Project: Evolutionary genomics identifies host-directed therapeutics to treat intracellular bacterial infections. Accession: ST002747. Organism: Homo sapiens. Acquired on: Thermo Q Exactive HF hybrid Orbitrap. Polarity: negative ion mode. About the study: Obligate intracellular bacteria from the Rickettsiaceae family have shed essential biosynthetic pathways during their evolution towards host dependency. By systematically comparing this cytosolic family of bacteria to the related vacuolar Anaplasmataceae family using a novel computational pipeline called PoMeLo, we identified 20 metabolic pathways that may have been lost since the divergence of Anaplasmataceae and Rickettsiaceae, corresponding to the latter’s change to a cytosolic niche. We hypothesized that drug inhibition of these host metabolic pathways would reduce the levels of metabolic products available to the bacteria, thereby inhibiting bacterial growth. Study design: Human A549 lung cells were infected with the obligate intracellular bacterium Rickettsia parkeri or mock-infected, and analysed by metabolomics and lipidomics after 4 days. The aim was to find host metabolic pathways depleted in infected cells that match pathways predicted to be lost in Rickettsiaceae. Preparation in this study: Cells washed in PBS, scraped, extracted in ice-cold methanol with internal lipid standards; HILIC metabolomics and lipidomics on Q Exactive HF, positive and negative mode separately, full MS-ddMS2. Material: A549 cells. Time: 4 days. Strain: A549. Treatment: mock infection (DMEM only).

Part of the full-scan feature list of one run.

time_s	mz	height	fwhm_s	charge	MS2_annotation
328	890.586	1.4e7	12	-
328	850.599	2.0e6	4	1
330	775.550	1.5e7	6	1	PG 36:1, C42H81O10P [M-H]-
330	764.525	3.6e7	5	1	PE 38:5, C43H76NO8P [M-H]-
331	750.567	7.1e6	4	1	C38H78NO7P [M+CH3COO]-
331	736.552	4.9e6	4	1	C39H79NO9P-
331	811.621	2.7e6	4	1
332	863.566	4.1e6	5	1	PI 36:1, C45H85O13P [M-H]-
332	810.567	2.4e6	4	-	C45H81NO9P-
333	804.577	7.8e6	5	1
333	824.583	3.9e6	4	1
333	746.515	5.4e7	4	1
333	714.509	2.3e7	11	1	PE 34:2, C39H74NO8P [M-H]-
333	696.499	1.8e7	5	1
333	901.583	1.9e6	4	1	PI 39:3, C48H87O13P [M-H]-
335	873.588	1.8e6	5	-
335	850.598	1.8e6	5	1
336	367.358	1.4e7	4	1
336	393.374	1.1e7	5	1
336	814.561	1.1e7	11	1	PS 38:2, C44H82NO10P [M-H]-
336	772.530	1.1e7	5	1	C45H76NO7P [M-H]-
336	774.568	8.0e6	5	1
336	760.550	5.3e6	4	1
336	582.511	2.5e6	4	1	C35H68NO5-
337	830.592	3.5e6	8	1	PC 36:2, C44H84NO8P [M+HCOO]-
337	492.362	2.0e6	24	-
339	812.583	6.5e6	4	1	C44H82NO7P [M+HCOO]-
339	854.592	2.0e6	8	-	PC 38:4, C46H84NO8P [M+HCOO]-
339	826.599	1.0e7	4	1	C46H85NO9P-
339	749.533	2.5e6	4	-
339	800.583	2.5e6	7	1	C42H80NO7P [M+CH3COO]-
341	838.598	3.1e6	5	1
341	762.567	1.9e7	5	1
341	852.614	5.0e6	5	1	C46H84NO7P [M+CH3COO]-
341	759.567	2.1e6	5	-
342	776.582	3.0e7	5	1	C40H80NO7P [M+CH3COO]-
342	673.502	5.5e6	5	-
343	915.599	2.7e7	5	1	PI 40:3, C49H89O13P [M-H]-
343	1440.082	3.2e6	4	1
344	722.515	2.3e8	4	1
